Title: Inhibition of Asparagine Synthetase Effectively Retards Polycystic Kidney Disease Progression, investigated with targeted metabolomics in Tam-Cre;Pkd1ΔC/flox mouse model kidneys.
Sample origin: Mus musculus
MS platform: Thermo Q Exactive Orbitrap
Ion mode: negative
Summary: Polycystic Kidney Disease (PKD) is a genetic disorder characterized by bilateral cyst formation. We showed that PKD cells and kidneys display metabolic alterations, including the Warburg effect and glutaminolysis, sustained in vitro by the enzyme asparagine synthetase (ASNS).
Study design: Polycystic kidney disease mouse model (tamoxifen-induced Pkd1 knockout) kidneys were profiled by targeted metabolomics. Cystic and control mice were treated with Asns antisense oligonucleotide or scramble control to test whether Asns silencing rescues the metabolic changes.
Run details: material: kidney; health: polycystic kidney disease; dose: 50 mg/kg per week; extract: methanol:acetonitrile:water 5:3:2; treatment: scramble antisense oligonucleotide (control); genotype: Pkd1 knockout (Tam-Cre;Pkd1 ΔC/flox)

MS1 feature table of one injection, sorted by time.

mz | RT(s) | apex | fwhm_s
168.989 | 107 | 6.3e5 | 1
212.979 | 107 | 3.6e5 | 1
371.157 | 107 | 3.3e5 | 2
215.129 | 107 | 2.7e5 | 2
287.150 | 107 | 1.5e5 | 2
277.156 | 107 | 1.3e5 | 1
186.073 | 107 | 1.2e5 | 2
494.639 | 107 | 6.4e4 | 2
296.045 | 107 | 5.7e4 | 1
273.171 | 107 | 5.4e4 | 3
296.082 | 108 | 3.7e5 | 1
360.721 | 108 | 3.2e5 | 1
362.719 | 108 | 3.1e5 | 1
134.047 | 108 | 2.2e5 | 1
159.103 | 108 | 1.8e5 | 1
424.928 | 108 | 1.7e5 | 1
242.140 | 108 | 1.2e5 | 1
193.080 | 108 | 1.2e5 | 2
410.912 | 108 | 1.1e5 | 1
364.717 | 108 | 1.1e5 | 1
198.114 | 108 | 1.0e5 | 2
461.109 | 108 | 9.4e4 | 1
277.123 | 108 | 8.6e4 | 1
403.197 | 108 | 8.3e4 | 2
422.930 | 108 | 8.2e4 | 1
426.925 | 108 | 8.2e4 | 1
337.039 | 108 | 6.7e4 | 2
332.059 | 108 | 6.1e4 | 1
459.618 | 108 | 2.6e5 | 1
385.172 | 108 | 2.4e5 | 2
252.967 | 108 | 1.6e5 | 1
200.129 | 108 | 1.6e5 | 1
387.202 | 108 | 1.5e5 | 1
399.188 | 108 | 1.4e5 | 1
351.018 | 108 | 1.1e5 | 1
270.117 | 108 | 1.1e5 | 1
165.056 | 108 | 9.5e4 | 2
597.705 | 108 | 8.5e4 | 1
361.202 | 108 | 7.9e4 | 1
349.002 | 108 | 7.7e4 | 1
87.045 | 108 | 7.6e4 | 18
244.985 | 108 | 7.0e4 | 1
200.088 | 108 | 6.8e4 | 1
275.150 | 108 | 6.7e4 | 2
493.631 | 108 | 6.4e4 | 2
214.145 | 108 | 5.3e5 | 1
381.124 | 108 | 3.8e5 | 1
234.064 | 108 | 2.5e5 | 1
417.213 | 108 | 1.9e5 | 2
227.129 | 108 | 1.5e5 | 4
257.139 | 108 | 1.5e5 | 2
588.700 | 108 | 1.4e5 | 1
204.067 | 108 | 1.3e5 | 1
512.269 | 108 | 8.3e4 | 1
283.155 | 108 | 8.2e4 | 3
415.197 | 108 | 8.1e4 | 2
213.113 | 108 | 7.8e4 | 3
472.626 | 108 | 7.8e4 | 1
273.134 | 108 | 7.5e4 | 4
239.129 | 108 | 7.3e4 | 2
256.101 | 108 | 7.2e4 | 2
590.209 | 108 | 7.2e4 | 1
211.098 | 108 | 6.2e4 | 2
236.096 | 108 | 4.1e5 | 1
202.091 | 108 | 2.6e5 | 1
486.642 | 108 | 2.5e5 | 1
485.634 | 108 | 2.1e5 | 1
483.152 | 108 | 1.9e5 | 1
246.117 | 108 | 1.6e5 | 1
473.634 | 108 | 1.1e5 | 1
269.139 | 108 | 9.9e4 | 2
226.145 | 108 | 9.5e4 | 2
343.176 | 108 | 7.1e4 | 2
285.171 | 108 | 6.9e4 | 3
258.117 | 108 | 6.4e4 | 1
276.128 | 108 | 6.1e4 | 2
313.177 | 108 | 5.4e4 | 1
112.986 | 109 | 3.7e5 | 5
89.024 | 109 | 2.9e5 | 11
247.072 | 109 | 2.2e5 | 1
101.024 | 109 | 1.5e5 | 10
193.087 | 109 | 1.3e5 | 2
283.166 | 109 | 9.4e4 | 2
269.151 | 109 | 6.3e4 | 1
249.078 | 109 | 6.7e5 | 1
301.166 | 109 | 3.4e5 | 2
115.076 | 109 | 3.0e5 | 2
173.118 | 109 | 2.7e5 | 3
329.191 | 109 | 2.5e5 | 1
245.139 | 109 | 2.1e5 | 2
519.149 | 109 | 1.7e5 | 1
281.143 | 109 | 1.5e5 | 2
211.010 | 109 | 6.8e4 | 1
254.080 | 109 | 6.6e4 | 1
227.041 | 109 | 6.4e4 | 2
287.114 | 109 | 6.2e4 | 8
288.127 | 109 | 5.7e4 | 1
499.650 | 109 | 1.7e5 | 1
487.650 | 109 | 1.6e5 | 1
401.218 | 109 | 1.5e5 | 2
544.740 | 109 | 1.3e5 | 1
270.171 | 109 | 1.1e5 | 1
256.086 | 109 | 9.5e4 | 1
218.122 | 109 | 8.5e4 | 1
285.126 | 109 | 7.0e4 | 1
235.098 | 109 | 6.2e4 | 1
82.041 | 109 | 6.1e4 | 61
201.077 | 109 | 5.6e4 | 7
113.024 | 109 | 5.6e4 | 11
320.042 | 110 | 6.5e5 | 1
492.818 | 110 | 6.4e5 | 1
207.106 | 110 | 6.2e5 | 2
505.813 | 110 | 6.1e5 | 1
80.917 | 110 | 5.9e5 | 59
507.810 | 110 | 5.7e5 | 1
78.919 | 110 | 5.5e5 | 61
482.789 | 110 | 4.5e5 | 1
569.333 | 110 | 3.1e5 | 1
476.796 | 110 | 2.6e5 | 1
503.815 | 110 | 2.2e5 | 1
509.808 | 110 | 2.1e5 | 1
560.753 | 110 | 1.4e5 | 1
562.751 | 110 | 1.4e5 | 1
157.069 | 110 | 1.3e5 | 3
279.127 | 110 | 1.2e5 | 3
444.815 | 110 | 1.0e5 | 1
511.183 | 110 | 1.0e5 | 2
442.817 | 110 | 9.8e4 | 1
187.098 | 110 | 8.6e4 | 7
542.742 | 110 | 8.1e4 | 1
283.119 | 110 | 8.0e4 | 2
235.137 | 110 | 7.8e4 | 1
413.182 | 110 | 7.5e4 | 2
209.085 | 110 | 6.8e4 | 1
297.171 | 110 | 6.4e4 | 3
235.101 | 110 | 5.5e4 | 5
229.145 | 110 | 3.7e5 | 2
134.895 | 110 | 2.8e5 | 4
371.207 | 110 | 2.4e5 | 1
298.156 | 110 | 2.2e5 | 2
500.658 | 110 | 2.1e5 | 1
262.096 | 110 | 1.7e5 | 1
269.085 | 110 | 1.1e5 | 1
345.155 | 110 | 9.2e4 | 8
289.129 | 110 | 6.9e4 | 5
122.025 | 110 | 6.2e4 | 14
272.133 | 110 | 5.9e4 | 1
319.140 | 110 | 5.6e4 | 4
525.665 | 110 | 6.7e5 | 1
431.229 | 110 | 4.8e5 | 2
187.134 | 110 | 4.5e5 | 2
335.060 | 110 | 2.8e5 | 1
365.034 | 110 | 2.5e5 | 1
537.665 | 110 | 2.1e5 | 1
149.061 | 110 | 2.0e5 | 3
331.140 | 110 | 1.7e5 | 3
317.124 | 110 | 1.3e5 | 3
252.161 | 110 | 8.6e4 | 1
303.145 | 110 | 7.7e4 | 4
285.134 | 110 | 6.7e4 | 8
301.121 | 110 | 6.5e4 | 1
526.259 | 110 | 6.5e4 | 1
313.120 | 110 | 5.6e4 | 1
498.290 | 110 | 5.5e4 | 2
513.665 | 110 | 5.5e5 | 1
160.936 | 110 | 5.5e5 | 6
272.187 | 110 | 1.2e5 | 1
329.161 | 110 | 1.1e5 | 5
434.991 | 110 | 1.1e5 | 3
661.276 | 110 | 1.0e5 | 1
93.001 | 110 | 1.0e5 | 4
243.124 | 110 | 7.7e4 | 5
355.029 | 110 | 7.3e4 | 3
197.118 | 110 | 6.5e4 | 8
269.103 | 110 | 5.8e4 | 4
247.137 | 110 | 5.6e4 | 2
259.119 | 110 | 5.6e4 | 6
127.001 | 111 | 5.9e5 | 12
249.153 | 111 | 3.8e5 | 1
257.176 | 111 | 3.3e5 | 1
330.134 | 111 | 2.2e5 | 1
175.080 | 111 | 2.1e5 | 4
353.032 | 111 | 1.6e5 | 4
346.169 | 111 | 1.3e5 | 1
185.082 | 111 | 1.3e5 | 5
377.076 | 111 | 1.1e5 | 3
271.119 | 111 | 1.1e5 | 5
416.980 | 111 | 1.0e5 | 3
389.218 | 111 | 6.4e4 | 3
199.098 | 111 | 6.1e4 | 8
351.185 | 111 | 5.7e4 | 2
342.000 | 111 | 5.5e4 | 5
501.665 | 111 | 3.6e5 | 1
300.044 | 111 | 2.6e5 | 4
267.073 | 111 | 2.2e5 | 6
377.022 | 111 | 1.9e5 | 4
380.051 | 111 | 1.6e5 | 3
362.970 | 111 | 1.6e5 | 1
363.060 | 111 | 1.6e5 | 3
318.980 | 111 | 1.5e5 | 1
526.671 | 111 | 1.2e5 | 2
325.148 | 111 | 1.1e5 | 2
445.138 | 111 | 1.0e5 | 6
223.101 | 111 | 8.4e4 | 3
344.153 | 111 | 8.4e4 | 2
313.148 | 111 | 7.8e4 | 2
278.055 | 111 | 7.0e4 | 4
383.010 | 111 | 6.4e4 | 7
514.673 | 111 | 3.9e5 | 1
449.150 | 111 | 2.4e5 | 2
274.148 | 111 | 1.9e5 | 1
317.161 | 111 | 1.3e5 | 5
387.203 | 111 | 1.2e5 | 2
625.309 | 111 | 9.7e4 | 1
381.048 | 111 | 7.4e4 | 4
521.119 | 111 | 7.1e4 | 4
271.155 | 111 | 6.3e4 | 11
223.064 | 111 | 6.0e4 | 4
225.113 | 111 | 5.7e4 | 10
357.155 | 111 | 6.7e5 | 1
302.073 | 111 | 5.7e5 | 5
345.050 | 111 | 2.7e5 | 8
313.129 | 111 | 2.5e5 | 2
359.135 | 111 | 1.4e5 | 1
159.939 | 111 | 1.4e5 | 14
341.000 | 111 | 1.2e5 | 4
415.234 | 111 | 1.2e5 | 2
283.111 | 111 | 1.2e5 | 1
333.111 | 111 | 1.1e5 | 2
257.103 | 111 | 1.1e5 | 4
367.032 | 111 | 1.0e5 | 3
373.150 | 111 | 8.9e4 | 2
256.846 | 111 | 8.1e4 | 4
333.156 | 111 | 7.6e4 | 6
443.141 | 112 | 6.8e5 | 5
112.986 | 112 | 5.8e5 | 13
340.002 | 112 | 3.0e5 | 4
276.054 | 112 | 1.9e5 | 5
259.155 | 112 | 9.6e4 | 4
337.009 | 112 | 8.9e4 | 4
146.966 | 112 | 8.5e4 | 5
349.106 | 112 | 8.4e4 | 1
222.067 | 112 | 6.0e4 | 5
355.018 | 112 | 5.9e4 | 5
303.181 | 112 | 5.8e4 | 6
301.158 | 112 | 2.7e5 | 1
553.338 | 112 | 1.8e5 | 1
281.088 | 112 | 1.3e5 | 4
242.122 | 112 | 1.2e5 | 2
357.014 | 112 | 1.1e5 | 4
307.065 | 112 | 9.8e4 | 5
305.161 | 112 | 8.7e4 | 6
201.906 | 112 | 8.3e4 | 4
205.107 | 112 | 6.9e4 | 9
161.936 | 112 | 6.5e4 | 11
278.051 | 112 | 6.2e4 | 5
303.073 | 112 | 5.5e4 | 5
412.966 | 112 | 2.4e5 | 1
327.164 | 112 | 1.6e5 | 2
368.977 | 112 | 1.4e5 | 1
472.827 | 112 | 7.5e4 | 1
305.032 | 113 | 2.3e5 | 7
230.122 | 113 | 2.1e5 | 2
301.102 | 113 | 1.7e5 | 5
321.081 | 113 | 1.4e5 | 4
237.117 | 113 | 1.3e5 | 1
183.103 | 113 | 1.2e5 | 2
143.108 | 113 | 1.2e5 | 3
276.058 | 113 | 1.1e5 | 5
401.182 | 113 | 6.1e4 | 6
145.051 | 113 | 6.1e4 | 7
121.030 | 113 | 5.0e5 | 3
146.025 | 113 | 3.4e5 | 3
326.122 | 113 | 1.8e5 | 3
261.026 | 113 | 1.0e5 | 6
155.071 | 113 | 9.5e4 | 8
321.155 | 113 | 9.3e4 | 2
486.184 | 113 | 8.8e4 | 1
573.292 | 113 | 8.2e4 | 1
118.933 | 113 | 6.7e4 | 7
304.070 | 113 | 6.0e4 | 5
293.143 | 113 | 5.3e5 | 1
293.179 | 113 | 1.6e5 | 1
297.065 | 113 | 8.5e4 | 6
320.190 | 113 | 8.3e4 | 1
304.036 | 113 | 7.3e4 | 6
389.182 | 113 | 6.2e4 | 7
395.192 | 113 | 6.1e4 | 2
317.197 | 113 | 6.0e4 | 3
160.936 | 113 | 5.4e5 | 7
295.137 | 113 | 1.8e5 | 2
211.134 | 113 | 1.1e5 | 4
343.159 | 113 | 8.9e4 | 2
263.169 | 113 | 8.9e4 | 2
355.195 | 113 | 8.2e4 | 4
113.061 | 113 | 7.4e4 | 10
315.181 | 114 | 4.8e5 | 2
436.283 | 114 | 3.2e5 | 4
201.150 | 114 | 2.4e5 | 2
285.117 | 114 | 2.3e5 | 1
153.092 | 114 | 1.6e5 | 1
135.045 | 114 | 1.5e5 | 3
341.179 | 114 | 1.4e5 | 2
353.179 | 114 | 8.5e4 | 2
267.160 | 114 | 6.4e4 | 4
213.113 | 114 | 6.2e4 | 2
299.113 | 114 | 6.0e4 | 3
327.145 | 114 | 5.9e4 | 5
632.319 | 114 | 5.8e4 | 1
660.350 | 114 | 5.6e4 | 1
185.118 | 114 | 4.0e5 | 2
482.261 | 114 | 2.5e5 | 2
201.113 | 114 | 2.2e5 | 2
342.101 | 114 | 1.6e5 | 2
310.164 | 114 | 1.2e5 | 2
636.261 | 114 | 1.1e5 | 2
403.234 | 114 | 1.1e5 | 2
255.010 | 114 | 9.5e4 | 1
99.045 | 114 | 9.0e4 | 7
580.326 | 114 | 8.2e4 | 2
646.334 | 114 | 8.0e4 | 1
276.172 | 114 | 7.7e4 | 4
225.150 | 114 | 7.2e4 | 1
271.192 | 114 | 7.1e4 | 6
156.991 | 114 | 6.7e4 | 24
324.179 | 114 | 6.2e4 | 1
431.192 | 114 | 5.9e4 | 5
421.148 | 114 | 5.8e4 | 3
264.158 | 114 | 5.7e4 | 2
283.137 | 114 | 1.7e5 | 2
329.233 | 114 | 1.6e5 | 2
241.145 | 114 | 1.5e5 | 3
315.145 | 114 | 1.4e5 | 5
304.213 | 114 | 1.2e5 | 1
359.171 | 114 | 1.1e5 | 11
504.310 | 114 | 1.0e5 | 2
286.202 | 114 | 8.5e4 | 1
315.175 | 114 | 8.1e4 | 1
470.261 | 114 | 7.0e4 | 3
375.166 | 114 | 6.1e4 | 1
221.116 | 114 | 5.5e4 | 2
375.202 | 114 | 5.4e4 | 5
161.100 | 114 | 6.0e5 | 9
182.989 | 114 | 2.1e5 | 5
354.175 | 114 | 1.2e5 | 2
474.690 | 114 | 9.4e4 | 1
256.192 | 114 | 9.1e4 | 1
554.302 | 114 | 7.1e4 | 1
377.299 | 114 | 6.1e4 | 3
526.351 | 115 | 6.9e5 | 3
106.041 | 115 | 3.9e5 | 1
534.984 | 115 | 2.5e5 | 1
540.331 | 115 | 1.5e5 | 2
246.153 | 115 | 1.4e5 | 1
357.174 | 115 | 1.0e5 | 1
326.180 | 115 | 1.0e5 | 1
166.040 | 115 | 9.8e4 | 1
418.227 | 115 | 8.0e4 | 2
309.171 | 115 | 6.7e4 | 2
263.129 | 115 | 6.6e4 | 2
341.160 | 115 | 6.0e4 | 7
345.172 | 115 | 2.7e5 | 2
89.024 | 115 | 2.6e5 | 11
225.062 | 115 | 2.3e5 | 1
661.366 | 115 | 2.1e5 | 2
555.376 | 115 | 1.7e5 | 1
278.184 | 115 | 1.6e5 | 2
301.129 | 115 | 1.2e5 | 4
69.296 | 115 | 1.0e5 | 1
392.977 | 115 | 9.1e4 | 1
607.480 | 115 | 8.7e4 | 2
193.087 | 115 | 8.5e4 | 2
211.046 | 115 | 7.8e4 | 1
371.207 | 115 | 7.4e4 | 3
289.184 | 115 | 4.4e5 | 2
223.118 | 115 | 4.3e5 | 11
377.109 | 115 | 4.1e5 | 2
309.153 | 115 | 2.9e5 | 2
307.159 | 115 | 2.3e5 | 2
263.165 | 115 | 1.7e5 | 1
604.362 | 115 | 1.5e5 | 2
590.346 | 115 | 1.0e5 | 1
445.245 | 115 | 6.6e4 | 3
595.289 | 115 | 6.0e5 | 2
568.268 | 115 | 5.3e5 | 1
505.233 | 115 | 2.2e5 | 1
68.810 | 115 | 1.7e5 | 1
719.214 | 115 | 1.5e5 | 1
365.140 | 115 | 1.1e5 | 1
254.176 | 115 | 1.0e5 | 2
520.268 | 115 | 1.0e5 | 2
543.340 | 115 | 9.4e4 | 2
71.477 | 115 | 9.0e4 | 1
361.187 | 115 | 7.9e4 | 7
137.892 | 115 | 6.9e4 | 10
575.345 | 115 | 6.8e4 | 1
387.166 | 115 | 6.7e4 | 6
568.362 | 116 | 6.0e5 | 4
129.092 | 116 | 5.2e5 | 4
365.073 | 116 | 3.9e5 | 1
